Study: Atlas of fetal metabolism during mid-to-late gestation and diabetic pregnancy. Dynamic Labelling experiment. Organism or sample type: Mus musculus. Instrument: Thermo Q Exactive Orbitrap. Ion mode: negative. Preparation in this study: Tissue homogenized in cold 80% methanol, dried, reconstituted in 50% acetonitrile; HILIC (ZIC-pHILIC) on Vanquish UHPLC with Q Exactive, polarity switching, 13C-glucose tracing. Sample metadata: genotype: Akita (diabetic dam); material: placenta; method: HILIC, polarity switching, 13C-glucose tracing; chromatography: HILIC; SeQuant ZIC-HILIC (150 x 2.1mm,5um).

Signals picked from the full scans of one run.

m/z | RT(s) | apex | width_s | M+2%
414.866 | 20 | 5.6e3 | 17 | -
173.956 | 20 | 5.4e3 | 27 | -
494.837 | 20 | 5.3e3 | 24 | -
266.150 | 30 | 6.0e3 | 31 | -
182.970 | 30 | 5.7e3 | 17 | -
145.085 | 33 | 6.4e3 | 65 | -
342.133 | 33 | 6.2e3 | 27 | -
113.925 | 37 | 5.3e3 | 31 | -
182.971 | 44 | 5.2e3 | 31 | -
155.033 | 47 | 6.7e3 | 37 | -
248.053 | 54 | 2.2e4 | 55 | -
134.893 | 54 | 1.0e4 | 48 | -
368.834 | 54 | 8.2e3 | 34 | -
541.903 | 54 | 7.9e3 | 48 | -
776.717 | 54 | 7.1e3 | 30 | -
554.803 | 54 | 6.3e3 | 13 | -
474.798 | 54 | 5.8e3 | 27 | -
123.018 | 54 | 5.7e3 | 41 | -
109.028 | 54 | 5.6e3 | 45 | -
236.123 | 54 | 5.1e3 | 34 | -
335.882 | 57 | 1.6e4 | 55 | -
710.745 | 57 | 7.7e3 | 48 | -
297.886 | 57 | 7.7e3 | 44 | -
120.947 | 57 | 7.6e3 | 48 | -
200.888 | 57 | 6.4e3 | 31 | -
138.054 | 57 | 6.0e3 | 34 | -
123.044 | 57 | 5.8e3 | 37 | -
246.897 | 60 | 1.2e5 | 58 | -
392.853 | 60 | 5.8e4 | 55 | -
92.926 | 60 | 2.8e4 | 41 | -
295.889 | 60 | 2.3e4 | 55 | -
118.950 | 60 | 2.3e4 | 55 | -
394.849 | 60 | 2.0e4 | 58 | -
94.924 | 60 | 2.0e4 | 41 | -
189.925 | 60 | 1.9e4 | 55 | -
83.961 | 60 | 1.9e4 | 55 | -
74.960 | 60 | 1.7e4 | 55 | -
369.968 | 60 | 1.5e4 | 55 | -
401.853 | 60 | 1.4e4 | 51 | -
564.788 | 60 | 1.3e4 | 58 | -
460.821 | 60 | 1.2e4 | 55 | -
119.945 | 60 | 1.1e4 | 45 | -
238.883 | 60 | 1.1e4 | 44 | -
344.847 | 60 | 9.3e3 | 34 | -
150.888 | 60 | 7.4e3 | 41 | -
85.958 | 60 | 7.3e3 | 38 | -
197.956 | 60 | 6.9e3 | 72 | -
581.895 | 60 | 6.6e3 | 37 | -
160.013 | 60 | 5.8e3 | 27 | -
441.845 | 60 | 5.8e3 | 27 | -
269.927 | 60 | 5.5e3 | 41 | -
313.163 | 60 | 5.4e3 | 48 | -
197.080 | 60 | 5.2e3 | 13 | -
352.860 | 64 | 7.3e4 | 58 | -
180.925 | 64 | 7.3e4 | 55 | -
246.056 | 64 | 5.9e4 | 55 | -
458.824 | 64 | 3.7e4 | 58 | -
288.886 | 64 | 2.9e4 | 55 | -
354.857 | 64 | 2.5e4 | 55 | -
498.816 | 64 | 1.8e4 | 55 | -
220.917 | 64 | 1.2e4 | 55 | -
304.855 | 64 | 1.1e4 | 41 | -
475.932 | 64 | 1.0e4 | 51 | -
604.780 | 64 | 8.2e3 | 54 | -
140.932 | 64 | 7.7e3 | 41 | -
647.867 | 64 | 7.7e3 | 48 | -
125.899 | 64 | 7.0e3 | 28 | -
412.816 | 64 | 6.3e3 | 24 | -
500.813 | 64 | 6.3e3 | 34 | -
286.889 | 67 | 8.4e4 | 55 | -
196.063 | 67 | 2.7e4 | 55 | -
182.922 | 67 | 2.6e4 | 55 | -
224.011 | 67 | 2.2e4 | 51 | -
329.976 | 67 | 1.5e4 | 55 | -
435.939 | 67 | 1.5e4 | 51 | -
410.819 | 67 | 9.4e3 | 37 | -
262.871 | 67 | 8.7e3 | 48 | -
240.881 | 67 | 8.6e3 | 30 | -
408.826 | 67 | 8.4e3 | 41 | -
76.957 | 67 | 6.8e3 | 38 | -
118.898 | 67 | 6.8e3 | 34 | -
241.143 | 67 | 5.5e3 | 31 | -
264.004 | 67 | 5.5e3 | 27 | -
248.894 | 71 | 4.2e4 | 58 | -
158.943 | 71 | 1.1e4 | 55 | -
198.891 | 71 | 1.1e4 | 34 | -
226.008 | 71 | 9.1e3 | 41 | -
306.852 | 71 | 8.2e3 | 30 | -
99.956 | 71 | 7.1e3 | 34 | -
346.845 | 71 | 6.0e3 | 20 | -
258.920 | 74 | 7.7e3 | 34 | -
229.918 | 74 | 7.2e3 | 41 | -
225.075 | 74 | 6.5e3 | 30 | -
154.061 | 74 | 5.5e3 | 51 | -
207.101 | 74 | 5.1e3 | 38 | -
95.984 | 81 | 8.0e3 | 75 | -
302.863 | 81 | 7.0e3 | 44 | -
160.968 | 81 | 6.9e3 | 75 | -
97.039 | 81 | 6.5e3 | 21 | -
162.066 | 81 | 5.9e3 | 34 | -
182.971 | 81 | 5.3e3 | 17 | -
320.894 | 85 | 9.1e3 | 45 | -
473.280 | 92 | 5.9e4 | 13 | -
653.298 | 95 | 9.0e4 | 13 | -
772.524 | 98 | 2.0e5 | 12 | -
197.153 | 98 | 1.6e5 | 15 | -
249.148 | 98 | 8.5e4 | 24 | -
253.143 | 101 | 1.7e5 | 12 | -
774.539 | 101 | 1.4e5 | 21 | -
169.122 | 101 | 9.7e4 | 22 | -
213.148 | 101 | 7.8e4 | 19 | -
595.286 | 104 | 2.0e5 | 12 | -
892.564 | 104 | 1.5e5 | 12 | -
125.096 | 104 | 1.4e5 | 15 | -
890.552 | 104 | 1.3e5 | 12 | -
572.478 | 104 | 1.2e5 | 12 | -
187.096 | 104 | 5.5e4 | 47 | -
187.132 | 104 | 4.8e4 | 18 | -
177.090 | 104 | 3.4e4 | 41 | -
308.259 | 107 | 2.0e5 | 12 | -
239.059 | 107 | 1.9e5 | 15 | -
816.536 | 107 | 1.7e5 | 15 | -
226.143 | 107 | 1.5e5 | 12 | -
145.049 | 107 | 1.5e5 | 15 | -
355.166 | 107 | 1.5e5 | 18 | -
211.133 | 107 | 1.4e5 | 18 | -
182.153 | 107 | 1.4e5 | 15 | -
298.273 | 107 | 1.4e5 | 9 | -
171.101 | 107 | 1.4e5 | 27 | -
826.557 | 107 | 1.1e5 | 18 | -
386.180 | 107 | 1.0e5 | 15 | -
200.128 | 107 | 8.5e4 | 18 | -
221.153 | 107 | 5.9e4 | 27 | -
854.586 | 107 | 5.7e4 | 21 | -
96.733 | 107 | 5.7e4 | 15 | -
431.132 | 110 | 1.1e5 | 18 | -
141.090 | 110 | 7.2e4 | 21 | -
140.070 | 110 | 6.4e4 | 37 | -
90.952 | 110 | 6.1e4 | 21 | -
153.090 | 110 | 4.9e4 | 24 | -
93.730 | 110 | 4.1e4 | 18 | -
169.085 | 110 | 3.9e4 | 37 | -
697.477 | 110 | 3.4e4 | 21 | -
127.075 | 113 | 7.7e4 | 27 | -
151.038 | 113 | 7.2e4 | 34 | -
142.086 | 113 | 5.0e4 | 25 | -
785.538 | 113 | 4.3e4 | 12 | -
145.085 | 113 | 4.1e4 | 16 | -
328.248 | 116 | 1.7e5 | 12 | -
492.307 | 116 | 1.5e5 | 12 | -
419.255 | 116 | 1.2e5 | 9 | -
196.133 | 116 | 1.0e5 | 15 | -
171.120 | 116 | 9.0e4 | 24 | -
99.044 | 116 | 8.5e4 | 19 | -
142.122 | 116 | 6.8e4 | 16 | -
155.070 | 116 | 6.4e4 | 12 | -
183.101 | 116 | 5.6e4 | 16 | -
144.974 | 116 | 3.1e4 | 93 | -
483.114 | 119 | 1.7e5 | 16 | -
208.133 | 119 | 1.4e5 | 9 | -
149.059 | 119 | 9.2e4 | 12 | -
157.085 | 119 | 8.4e4 | 30 | -
381.202 | 119 | 7.5e4 | 13 | -
170.081 | 119 | 6.6e4 | 27 | -
113.059 | 119 | 5.4e4 | 16 | -
269.211 | 119 | 3.6e4 | 13 | -
136.039 | 122 | 2.0e5 | 16 | -
235.107 | 122 | 2.0e5 | 9 | -
93.033 | 122 | 1.7e5 | 16 | -
156.101 | 122 | 1.5e5 | 24 | -
347.221 | 122 | 1.0e5 | 13 | -
226.107 | 122 | 8.0e4 | 13 | -
201.075 | 122 | 4.0e4 | 13 | -
152.034 | 122 | 2.1e4 | 59 | -
181.133 | 126 | 1.8e5 | 9 | -
144.044 | 126 | 1.7e5 | 19 | -
156.065 | 126 | 1.6e5 | 9 | -
188.034 | 126 | 1.3e5 | 13 | -
221.092 | 126 | 1.2e5 | 9 | -
201.112 | 126 | 1.1e5 | 13 | -
469.098 | 126 | 9.5e4 | 9 | -
185.117 | 126 | 9.3e4 | 40 | -
152.070 | 126 | 8.9e4 | 13 | -
243.134 | 126 | 8.4e4 | 13 | -
209.089 | 126 | 8.1e4 | 16 | -
171.959 | 126 | 7.9e4 | 80 | -
128.034 | 126 | 7.1e4 | 13 | -
451.088 | 126 | 7.0e4 | 19 | -
321.205 | 126 | 5.6e4 | 9 | -
237.090 | 126 | 5.3e4 | 9 | -
223.074 | 126 | 4.8e4 | 9 | -
145.982 | 126 | 4.6e4 | 22 | -
99.007 | 126 | 4.6e4 | 13 | -
96.987 | 126 | 3.8e4 | 32 | -
159.065 | 126 | 3.6e4 | 36 | -
99.924 | 126 | 2.9e4 | 80 | -
166.045 | 126 | 2.7e4 | 13 | -
141.922 | 126 | 1.9e4 | 83 | -
206.948 | 129 | 1.9e5 | 86 | -
172.956 | 129 | 1.2e5 | 90 | -
138.054 | 129 | 1.2e5 | 49 | -
277.923 | 129 | 1.1e5 | 105 | -
312.913 | 129 | 9.0e4 | 83 | -
312.010 | 129 | 7.7e4 | 109 | -
283.081 | 129 | 5.9e4 | 47 | -
237.931 | 129 | 5.6e4 | 96 | -
343.895 | 129 | 5.6e4 | 83 | -
417.973 | 129 | 5.5e4 | 80 | -
194.904 | 129 | 4.1e4 | 23 | -
589.908 | 129 | 3.2e4 | 77 | -
94.991 | 129 | 3.0e4 | 33 | -
546.822 | 129 | 2.8e4 | 27 | -
290.028 | 129 | 2.8e4 | 77 | -
191.081 | 129 | 2.6e4 | 33 | -
168.057 | 129 | 2.2e4 | 235 | -
629.901 | 129 | 1.9e4 | 30 | -
377.981 | 132 | 6.5e4 | 93 | -
231.076 | 132 | 5.2e4 | 33 | -
483.945 | 132 | 3.5e4 | 80 | -
523.937 | 132 | 2.5e4 | 70 | -
188.070 | 132 | 2.2e4 | 17 | -
208.933 | 132 | 1.1e4 | 37 | -
146.986 | 132 | 1.1e4 | 60 | -
139.075 | 135 | 1.4e5 | 20 | -
74.989 | 135 | 2.9e4 | 23 | -
109.028 | 135 | 2.7e4 | 13 | -
166.046 | 135 | 2.5e4 | 70 | -
130.039 | 135 | 1.9e4 | 70 | -
227.055 | 135 | 1.4e4 | 30 | -
194.011 | 139 | 1.1e5 | 27 | -
248.894 | 139 | 3.1e4 | 40 | -
392.853 | 139 | 3.0e4 | 40 | -
196.064 | 139 | 2.0e4 | 40 | -
248.053 | 139 | 1.7e4 | 37 | -
458.824 | 139 | 1.7e4 | 33 | -
94.982 | 139 | 1.4e4 | 50 | -
295.889 | 139 | 1.3e4 | 37 | -
93.000 | 139 | 1.2e4 | 13 | -
277.183 | 139 | 1.2e4 | 67 | -
92.024 | 139 | 1.1e4 | 40 | -
124.039 | 139 | 9.2e3 | 54 | -
135.080 | 139 | 8.2e3 | 44 | -
125.023 | 139 | 8.0e3 | 17 | -
286.889 | 142 | 5.6e4 | 43 | -
246.056 | 142 | 4.4e4 | 40 | -
352.860 | 142 | 4.1e4 | 40 | -
224.011 | 142 | 2.0e4 | 40 | -
105.044 | 142 | 1.9e4 | 50 | -
354.857 | 142 | 1.5e4 | 33 | -
99.018 | 142 | 1.4e4 | 67 | -
74.960 | 142 | 1.3e4 | 27 | -
329.976 | 142 | 1.3e4 | 33 | -
197.021 | 142 | 1.1e4 | 17 | -
116.919 | 142 | 9.2e3 | 60 | -
202.049 | 145 | 8.6e4 | 20 | -
177.021 | 145 | 4.0e4 | 33 | -
288.886 | 145 | 1.9e4 | 40 | -
332.057 | 145 | 1.8e4 | 17 | -
182.922 | 145 | 1.7e4 | 33 | -
132.866 | 145 | 1.6e4 | 40 | -
417.178 | 145 | 1.6e4 | 40 | -
337.200 | 145 | 1.3e4 | 24 | -
83.961 | 145 | 1.2e4 | 33 | -
394.849 | 145 | 1.1e4 | 30 | -
220.106 | 145 | 1.0e4 | 14 | -
162.066 | 145 | 9.1e3 | 44 | -
246.897 | 149 | 8.0e4 | 43 | -
114.935 | 149 | 5.0e4 | 196 | -
180.925 | 149 | 4.6e4 | 43 | -
127.050 | 149 | 2.3e4 | 73 | -
116.933 | 149 | 2.2e4 | 67 | -
92.926 | 149 | 1.6e4 | 24 | -
369.968 | 149 | 1.3e4 | 37 | -
94.924 | 149 | 1.3e4 | 24 | -
262.871 | 149 | 1.1e4 | 27 | -
296.081 | 149 | 1.0e4 | 14 | -
172.141 | 149 | 7.7e3 | 33 | -
198.039 | 152 | 1.5e4 | 33 | -
118.950 | 152 | 1.4e4 | 40 | -
241.082 | 155 | 2.9e4 | 27 | -
277.058 | 155 | 2.6e4 | 20 | -
211.133 | 155 | 9.2e3 | 20 | -
133.990 | 159 | 5.6e4 | 20 | -
149.034 | 159 | 1.8e4 | 13 | -
182.987 | 159 | 8.8e3 | 57 | -
82.040 | 159 | 8.8e3 | 20 | -
298.912 | 159 | 8.6e3 | 47 | -
226.047 | 162 | 2.6e4 | 24 | -
227.996 | 162 | 1.9e4 | 13 | -
158.059 | 162 | 1.7e4 | 20 | -
183.137 | 162 | 7.5e3 | 23 | -
277.118 | 162 | 7.5e3 | 24 | -
260.128 | 165 | 1.2e4 | 60 | -
125.034 | 169 | 1.7e5 | 33 | -
151.050 | 169 | 1.2e5 | 20 | -
136.990 | 169 | 1.1e4 | 64 | -
83.012 | 169 | 8.9e3 | 16 | -
335.898 | 169 | 8.6e3 | 34 | -
154.997 | 172 | 6.5e4 | 17 | -
104.042 | 172 | 4.6e4 | 83 | -
179.033 | 172 | 3.4e4 | 20 | -
208.027 | 172 | 2.3e4 | 27 | -
136.006 | 172 | 1.7e4 | 17 | -
222.076 | 172 | 1.3e4 | 47 | -
94.982 | 172 | 1.3e4 | 37 | -
153.993 | 172 | 1.3e4 | 24 | -
155.045 | 176 | 1.4e5 | 40 | -
132.011 | 176 | 1.2e5 | 34 | -
252.086 | 176 | 5.8e4 | 54 | -
113.034 | 176 | 5.7e4 | 20 | -
211.014 | 176 | 3.1e4 | 40 | -
143.045 | 176 | 2.9e4 | 40 | -
168.998 | 176 | 2.0e4 | 14 | -
122.023 | 176 | 1.3e4 | 54 | -
293.142 | 176 | 1.1e4 | 27 | -
225.087 | 176 | 1.1e4 | 34 | -
108.044 | 176 | 1.1e4 | 51 | -
325.106 | 176 | 1.0e4 | 44 | -
185.092 | 176 | 1.0e4 | 34 | -
165.054 | 176 | 9.9e3 | 34 | -
205.064 | 176 | 9.2e3 | 34 | -
255.038 | 176 | 8.2e3 | 27 | -
88.039 | 179 | 9.0e4 | 44 | -
154.946 | 179 | 8.5e4 | 83 | -
180.032 | 179 | 5.6e4 | 50 | -
193.081 | 179 | 4.7e4 | 40 | -
163.070 | 179 | 3.6e4 | 51 | -
262.066 | 179 | 2.1e4 | 57 | -
111.055 | 179 | 2.0e4 | 50 | -
177.039 | 179 | 1.9e4 | 17 | -
232.996 | 179 | 1.5e4 | 37 | -
188.055 | 179 | 1.1e4 | 34 | -
218.091 | 179 | 1.1e4 | 54 | -
253.926 | 179 | 8.8e3 | 64 | -
248.149 | 179 | 8.3e3 | 20 | -
160.060 | 182 | 2.0e5 | 53 | -
129.018 | 182 | 7.3e4 | 27 | -
240.084 | 182 | 5.7e4 | 60 | -
146.081 | 182 | 3.2e4 | 60 | -
133.049 | 182 | 3.1e4 | 33 | -
180.040 | 182 | 2.1e4 | 33 | -
281.088 | 182 | 1.7e4 | 30 | -
144.029 | 182 | 1.6e4 | 37 | -
263.043 | 182 | 1.6e4 | 17 | -
284.088 | 182 | 1.5e4 | 23 | -
94.976 | 182 | 1.4e4 | 60 | -
360.886 | 182 | 1.4e4 | 60 | -
368.029 | 182 | 1.1e4 | 13 | -
192.077 | 182 | 9.8e3 | 20 | -
235.074 | 182 | 9.8e3 | 27 | -
161.044 | 182 | 7.5e3 | 34 | -
227.066 | 186 | 5.2e4 | 23 | -
99.007 | 186 | 2.1e4 | 23 | -
184.060 | 186 | 1.3e4 | 30 | -
302.058 | 186 | 1.1e4 | 17 | -
284.957 | 186 | 1.0e4 | 13 | -
156.950 | 186 | 9.1e3 | 40 | -
117.018 | 189 | 9.7e4 | 27 | -
105.045 | 189 | 6.7e4 | 27 | -
189.002 | 189 | 5.7e4 | 34 | -
174.054 | 189 | 2.6e4 | 17 | -
134.971 | 189 | 1.8e4 | 70 | -
161.007 | 189 | 1.6e4 | 13 | -
197.956 | 189 | 1.0e4 | 50 | -
191.106 | 189 | 9.9e3 | 47 | -
238.086 | 192 | 7.1e4 | 27 | -
198.953 | 192 | 3.8e4 | 142 | -
194.096 | 192 | 2.9e4 | 20 | -
216.086 | 192 | 1.6e4 | 37 | -
282.909 | 192 | 1.5e4 | 67 | -
433.947 | 192 | 1.3e4 | 23 | -
332.143 | 192 | 1.2e4 | 30 | -
305.214 | 192 | 9.4e3 | 54 | -
135.043 | 195 | 8.6e4 | 27 | -
163.038 | 195 | 7.9e4 | 27 | -
203.102 | 195 | 5.4e4 | 54 | -
149.045 | 195 | 5.0e4 | 27 | -
203.031 | 195 | 4.9e4 | 20 | -
187.998 | 195 | 4.2e4 | 23 | -
191.074 | 195 | 3.3e4 | 37 | -
126.903 | 195 | 2.8e4 | 67 | -
258.920 | 195 | 2.0e4 | 67 | -
416.840 | 199 | 5.3e4 | 103 | -
151.011 | 199 | 4.2e4 | 13 | -
279.067 | 199 | 4.1e4 | 13 | -
120.055 | 199 | 3.0e4 | 73 | -
456.832 | 199 | 2.7e4 | 47 | -
258.076 | 199 | 2.3e4 | 20 | -
350.868 | 202 | 6.6e4 | 76 | -
107.035 | 202 | 6.4e4 | 17 | -
89.009 | 202 | 6.2e4 | 23 | -
326.123 | 202 | 3.5e4 | 53 | -
89.018 | 206 | 1.7e5 | 32 | -
178.016 | 206 | 8.8e4 | 23 | -
310.876 | 206 | 7.5e4 | 109 | -
302.065 | 206 | 6.1e4 | 26 | -
276.084 | 206 | 4.7e4 | 26 | -
288.985 | 206 | 4.1e4 | 23 | -
123.055 | 206 | 2.6e4 | 87 | -
321.010 | 206 | 2.6e4 | 123 | -
